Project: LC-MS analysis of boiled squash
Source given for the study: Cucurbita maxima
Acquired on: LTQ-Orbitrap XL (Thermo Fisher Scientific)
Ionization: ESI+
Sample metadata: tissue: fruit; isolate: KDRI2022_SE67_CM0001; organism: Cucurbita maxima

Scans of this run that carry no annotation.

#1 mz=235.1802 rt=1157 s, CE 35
86.017 100
87.136 5

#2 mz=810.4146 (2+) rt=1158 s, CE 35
308.205 2
538.164 3
666.185 15
679.757 31
680.505 30
722.585 15
723.543 3
727.682 5
736.544 100
737.456 14
787.740 10
788.547 10
793.187 7
794.092 4
994.392 5
1065.425 10
1066.463 5
1164.457 20
1165.461 10
1166.587 3
1221.450 7
1222.505 6

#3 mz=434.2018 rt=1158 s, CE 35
107.036 11
147.189 2
163.949 3
209.113 4
219.004 3
227.228 8
253.190 21
254.110 35
254.787 100
265.878 14
271.017 4
303.159 14
309.007 10
311.205 3
328.044 2
332.256 2
353.165 2
369.320 3
371.067 9
414.856 10
415.855 20
416.703 12

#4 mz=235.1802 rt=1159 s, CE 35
86.024 100
87.142 5

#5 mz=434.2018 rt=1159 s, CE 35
107.026 6
249.145 1
254.136 33
254.798 38
264.079 2
265.117 2
266.153 6
267.003 10
268.078 100
268.919 38
273.210 1
285.300 3
285.928 1
303.192 19
307.881 3
308.993 9
310.918 1
389.891 3
414.801 2
416.020 15
416.852 4

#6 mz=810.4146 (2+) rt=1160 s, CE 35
308.240 3
439.224 2
456.330 2
538.278 2
665.996 14
671.439 2
679.951 55
722.504 13
727.705 6
736.470 100
788.095 20
793.076 8
793.981 2
801.298 3
801.992 5
994.393 5
1065.380 9
1066.492 3
1164.454 23
1165.523 8
1221.489 11
1222.572 4

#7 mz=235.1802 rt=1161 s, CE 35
86.072 100
87.036 4

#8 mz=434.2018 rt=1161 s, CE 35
107.037 14
128.979 2
237.152 3
250.869 4
251.802 3
253.170 20
254.087 57
254.797 100
267.205 29
272.226 6
272.988 6
284.859 2
285.829 6
294.153 3
303.192 19
309.176 8
371.098 3
390.016 9
412.973 3
415.071 9
415.992 12
416.791 7

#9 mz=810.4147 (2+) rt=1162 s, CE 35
308.182 3
538.309 2
665.786 14
666.440 4
679.949 67
722.506 18
727.642 8
736.302 100
736.922 28
788.065 25
792.801 5
793.459 8
801.677 9
994.356 6
1065.437 12
1066.452 3
1136.516 3
1164.486 29
1165.512 7
1221.499 16
1222.593 4
1358.621 3

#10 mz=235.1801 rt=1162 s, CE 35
86.017 100
87.072 6

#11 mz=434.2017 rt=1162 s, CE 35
107.144 7
129.007 1
164.105 2
205.206 1
252.070 1
266.132 12
266.894 10
267.982 100
268.853 82
271.211 2
271.904 3
272.699 4
285.734 5
303.111 3
307.821 2
308.856 7
310.916 1
371.030 1
390.229 8
395.229 1
414.656 1
415.910 10

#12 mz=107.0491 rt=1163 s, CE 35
59.798 27
77.139 100
78.998 61
89.133 9

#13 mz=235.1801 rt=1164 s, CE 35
86.020 100
86.996 6

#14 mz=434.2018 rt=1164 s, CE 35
107.102 13
128.936 2
164.111 2
228.885 2
249.165 2
252.809 6
254.248 100
254.982 41
270.974 8
272.284 6
273.120 5
287.917 2
291.076 2
303.271 3
309.187 11
311.018 5
353.211 3
370.925 2
389.926 11
414.273 3
415.310 11
416.396 20

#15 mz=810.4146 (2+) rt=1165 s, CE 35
308.275 3
456.248 2
665.973 16
671.223 1
679.989 48
681.164 2
722.522 16
727.680 5
736.451 100
787.943 17
792.787 5
793.631 5
801.633 5
994.385 4
1065.356 8
1066.515 3
1136.450 2
1164.439 21
1165.467 8
1221.478 11
1222.613 4
1358.511 2

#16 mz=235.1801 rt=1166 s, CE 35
86.002 100
87.072 6

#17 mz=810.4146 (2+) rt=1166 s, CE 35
308.149 3
666.046 13
679.772 33
680.482 29
722.339 9
723.168 6
727.974 6
736.558 100
737.449 16
787.823 9
788.517 12
792.882 4
793.620 7
994.423 4
995.429 2
1065.342 9
1066.442 5
1164.483 22
1165.521 10
1166.549 3
1221.460 9
1222.440 6

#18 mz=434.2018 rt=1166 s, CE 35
163.898 7
175.105 14
209.231 26
227.208 9
253.784 37
267.934 100
271.104 14
272.276 19
278.829 6
289.343 23
300.781 5
303.121 7
309.066 21
343.224 5
371.141 53
372.199 10
373.264 17
377.407 6
381.152 6
411.028 6
415.258 29
416.164 42

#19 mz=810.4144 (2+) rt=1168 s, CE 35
308.208 3
665.821 7
666.477 9
679.817 30
680.465 27
681.522 3
722.308 7
723.081 10
727.719 6
736.527 100
737.556 17
788.027 14
788.912 4
793.550 7
994.382 4
1065.413 6
1066.454 4
1164.460 21
1165.476 8
1166.524 4
1221.473 8
1222.552 5

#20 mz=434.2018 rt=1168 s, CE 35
107.016 11
175.141 30
191.097 17
209.138 100
227.140 32
248.266 11
267.009 26
267.972 66
272.244 13
273.184 17
309.074 13
331.173 14
333.402 15
371.195 48
372.301 32
373.349 22
374.293 11
390.382 14
414.991 14
416.113 65
416.802 23
417.972 10

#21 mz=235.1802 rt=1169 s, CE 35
86.054 100
87.009 5

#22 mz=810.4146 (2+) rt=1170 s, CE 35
308.164 3
439.134 2
456.147 3
666.267 13
679.830 34
680.511 26
722.565 11
723.467 3
727.794 4
736.563 100
737.469 15
788.070 13
788.909 3
793.247 9
994.387 4
1065.434 7
1066.435 5
1164.451 18
1165.502 11
1166.552 3
1221.522 8
1222.510 5

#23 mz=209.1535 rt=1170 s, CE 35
83.071 8
97.026 1
109.084 6
121.133 2
124.966 2
133.058 4
151.047 83
153.198 1
167.104 100
173.169 5
191.057 5

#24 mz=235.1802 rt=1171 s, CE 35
86.045 100
87.090 5

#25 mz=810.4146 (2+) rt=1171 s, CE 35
308.234 5
665.756 13
666.527 11
671.421 4
680.007 79
680.950 12
722.601 19
723.449 4
727.714 9
736.335 100
737.033 72
788.060 22
788.931 4
793.573 10
994.427 7
1065.373 10
1066.428 7
1164.401 30
1165.476 16
1166.515 4
1221.479 12
1222.571 8

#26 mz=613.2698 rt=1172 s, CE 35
251.191 16
253.224 30
279.351 24
285.129 17
308.233 17
368.135 27
397.109 31
400.434 47
450.353 40
451.208 100
452.338 85
490.254 28
566.870 75
567.474 59
579.442 16
580.297 47
581.330 69
590.469 23
595.289 78
596.247 48
604.074 39
605.025 24

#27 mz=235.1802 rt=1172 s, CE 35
86.060 100
87.040 6

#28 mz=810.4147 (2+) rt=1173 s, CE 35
308.257 2
666.179 14
680.060 48
681.082 6
722.359 9
723.048 7
727.658 4
728.544 2
736.538 100
737.487 9
787.860 10
788.637 7
792.768 2
793.607 8
994.327 4
1065.384 8
1066.457 5
1164.458 19
1165.515 10
1166.514 3
1221.510 8
1222.527 6

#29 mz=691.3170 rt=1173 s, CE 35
285.266 4
289.009 3
303.227 2
307.005 6
349.216 12
367.068 16
446.913 2
510.211 2
528.738 2
529.564 2
553.407 2
572.191 2
576.109 2
618.519 2
619.134 7
620.994 2
636.991 38
654.518 13
655.199 74
658.544 2
671.609 3
672.956 100

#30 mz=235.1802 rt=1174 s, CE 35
85.990 100
87.035 5

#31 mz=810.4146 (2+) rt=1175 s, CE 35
308.278 4
666.094 23
679.780 47
680.398 36
681.086 11
722.398 12
723.080 15
727.560 5
736.311 100
737.053 67
787.794 14
788.471 13
792.769 5
793.654 11
994.354 7
1065.463 15
1066.499 7
1164.555 33
1165.572 15
1166.556 5
1221.465 13
1222.494 10

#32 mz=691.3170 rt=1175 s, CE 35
205.038 2
271.040 3
285.078 2
303.321 4
307.123 4
331.210 4
349.243 8
367.146 26
407.731 4
510.861 3
545.800 2
548.892 4
553.107 3
560.573 8
571.241 5
618.785 6
636.961 25
637.679 5
655.047 100
656.003 2
672.446 16
673.123 98

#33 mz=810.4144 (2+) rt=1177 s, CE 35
308.234 3
665.860 8
666.548 8
679.425 4
680.075 51
680.904 8
722.643 12
727.638 6
736.539 100
737.451 16
788.084 17
788.938 3
793.097 8
794.066 3
994.319 4
1065.441 8
1066.529 5
1164.498 20
1165.542 12
1166.508 3
1221.524 10
1222.522 5

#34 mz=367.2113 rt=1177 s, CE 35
267.216 2
273.274 4
285.133 16
303.139 66
313.186 4
320.917 2
331.077 14
349.038 100

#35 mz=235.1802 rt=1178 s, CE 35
86.012 100
87.095 5

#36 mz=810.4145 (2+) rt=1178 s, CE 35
308.294 5
666.052 21
666.960 5
680.010 85
680.915 11
722.357 10
722.998 13
727.573 6
728.501 5
736.353 100
737.038 73
787.836 15
788.531 16
793.083 10
794.045 6
994.522 6
1065.392 13
1066.505 7
1164.476 32
1165.457 16
1221.431 15
1222.514 10

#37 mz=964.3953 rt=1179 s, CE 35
289.134 2
491.282 4
509.240 9
527.158 10
638.317 1
653.321 1
655.689 3
656.341 11
671.322 10
688.701 3
689.319 19
743.290 2
748.186 1
781.175 1
800.136 2
818.124 100
835.191 9
860.103 1
889.233 2
910.356 7
928.094 1
946.146 3

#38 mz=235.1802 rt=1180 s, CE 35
86.019 100
87.099 5

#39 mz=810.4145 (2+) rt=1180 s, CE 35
308.136 4
666.111 23
667.002 4
679.836 55
680.574 42
722.554 23
727.734 6
736.367 100
737.069 77
788.109 26
788.878 4
793.197 12
794.088 4
994.439 6
1065.399 12
1066.418 6
1164.457 29
1165.527 19
1166.519 3
1221.552 13
1222.481 7
1223.457 4

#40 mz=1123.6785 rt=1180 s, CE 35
863.540 3
881.406 1
898.567 2
948.600 2
994.526 8
1037.625 5
1061.756 2
1065.552 100
1066.534 3
1095.628 3
1105.612 24

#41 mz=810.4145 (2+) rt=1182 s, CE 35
308.200 2
666.122 14
667.029 3
679.831 34
680.603 26
722.388 7
723.094 8
728.155 4
736.553 100
737.390 13
788.057 16
792.745 3
793.617 7
994.422 4
995.464 3
1065.330 8
1066.436 5
1164.500 18
1165.499 11
1166.582 4
1221.394 9
1222.500 5

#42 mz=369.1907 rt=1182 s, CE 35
150.966 4
172.925 5
189.202 30
191.138 53
207.087 100
213.108 5
225.276 4
227.082 5
231.043 4
237.096 25
243.257 17
251.241 9
267.137 4
281.158 4
287.142 4
313.129 4
323.084 9
324.126 8
326.987 6
333.197 7
351.163 39
352.160 6

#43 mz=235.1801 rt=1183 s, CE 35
86.029 100
87.131 5

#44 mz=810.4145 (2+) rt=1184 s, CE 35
666.024 13
666.954 4
680.037 51
680.967 8
722.608 12
723.470 3
727.636 4
736.545 100
737.411 12
787.847 10
788.588 10
793.226 7
794.056 4
994.431 5
995.442 2
1065.436 8
1066.436 4
1164.486 20
1165.452 11
1166.484 2
1221.416 8
1222.544 6

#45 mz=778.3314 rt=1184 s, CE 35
232.063 3
250.142 1
257.251 1
267.209 1
268.236 2
275.300 1
285.265 3
313.235 3
331.195 4
434.193 2
452.178 13
470.157 47
562.308 1
580.070 2
598.272 4
614.159 11
616.221 3
632.073 100
724.169 5
742.067 5
760.127 19

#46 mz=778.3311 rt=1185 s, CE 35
232.040 3
250.142 1
268.190 1
285.276 2
313.360 2
331.166 4
434.178 2
452.194 10
453.286 1
470.128 40
471.284 7
580.008 2
598.186 3
614.139 9
615.189 2
616.143 3
632.102 100
633.127 15
724.169 4
742.066 4
760.079 13
761.188 4

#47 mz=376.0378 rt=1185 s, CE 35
307.954 100
309.085 4

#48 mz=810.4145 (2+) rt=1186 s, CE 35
308.176 3
439.213 2
456.215 2
665.938 17
679.345 3
679.946 51
722.347 10
723.031 4
727.706 6
736.471 100
788.069 19
792.752 3
793.534 7
801.782 9
994.387 4
1065.409 12
1066.565 2
1164.456 27
1165.479 7
1221.500 12
1222.552 4
1358.538 3

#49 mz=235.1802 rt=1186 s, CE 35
86.031 100
87.048 5

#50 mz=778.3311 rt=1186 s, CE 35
232.052 3
268.114 2
285.196 2
313.174 2
331.215 4
434.176 1
452.165 9
453.308 2
470.134 42
471.275 7
580.048 1
598.253 2
614.179 9
615.260 2
616.204 3
632.138 100
633.215 16
724.218 4
725.229 1
742.035 3
760.115 15
761.294 4

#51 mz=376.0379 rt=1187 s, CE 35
307.933 100
308.975 5

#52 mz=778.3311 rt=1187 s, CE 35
232.124 3
268.154 2
285.188 2
313.267 2
331.131 4
452.201 8
453.209 2
470.129 36
471.190 10
598.208 2
599.288 1
614.153 8
615.217 3
616.203 4
632.145 100
633.172 24
634.220 3
724.225 4
725.163 1
742.090 4
760.132 14
761.191 4

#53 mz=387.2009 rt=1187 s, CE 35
119.105 2
147.093 3
149.099 9
161.180 3
163.203 2
189.070 12
203.202 1
205.137 2
207.152 100
223.263 1
225.110 16
331.333 1
341.159 2
351.376 1
355.220 1
357.012 2
357.664 1
364.193 2
366.857 2
367.719 5
368.345 16
369.031 23

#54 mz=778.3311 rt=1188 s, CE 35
232.129 3
268.160 1
285.194 2
313.178 2
331.075 5
452.179 9
453.182 1
470.181 39
471.190 7
580.113 2
598.151 3
614.136 8
615.250 2
616.175 3
632.113 100
633.119 14
724.162 4
725.278 1
741.981 5
743.096 1
760.141 14
761.104 4

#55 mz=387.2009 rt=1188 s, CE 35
119.137 1
149.122 7
161.210 4
163.020 3
189.113 8
207.066 100
224.763 35
367.081 1
368.031 5
368.851 21

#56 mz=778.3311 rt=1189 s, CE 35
232.069 4
250.116 3
268.192 2
313.146 3
314.191 2
331.191 4
332.223 3
452.223 5
453.245 10
470.135 25
471.143 42
580.359 2
581.142 2
599.346 4
614.229 3
615.202 12
617.282 4
632.294 37
633.154 100
725.280 10
743.066 9
761.095 31

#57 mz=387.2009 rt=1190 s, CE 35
147.195 1
149.100 6
163.023 3
165.114 2
189.126 9
207.068 100
224.205 6
224.894 30
367.679 2
368.757 25

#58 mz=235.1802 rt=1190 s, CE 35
86.046 100
87.123 5
213.306 1

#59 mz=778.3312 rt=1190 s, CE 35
232.147 3
268.109 2
285.224 2
313.220 2
331.144 4
452.162 9
453.188 2
470.117 40
471.168 9
562.286 1
580.218 2
598.299 3
614.163 10
615.306 2
616.267 3
632.135 100
633.149 20
724.171 4
742.023 3
759.549 2
760.162 10
761.256 5

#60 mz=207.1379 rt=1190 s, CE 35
105.133 2
109.132 1
123.094 6
125.168 1
131.104 2
133.133 2
135.171 2
137.131 10
147.159 14
149.134 58
151.111 10
161.145 26
163.123 7
165.117 24
171.133 8
179.162 6
189.146 100

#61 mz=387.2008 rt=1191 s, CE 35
135.161 2
149.099 7
161.086 3
163.099 3
165.207 2
189.218 9
207.047 100
224.221 5
224.974 32
368.682 28

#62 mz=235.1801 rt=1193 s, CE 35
86.054 100
87.067 5

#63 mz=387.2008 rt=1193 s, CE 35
119.134 1
135.149 1
149.127 7
161.104 3
163.092 2
165.122 1
189.186 8
207.038 100
224.053 4
224.901 33
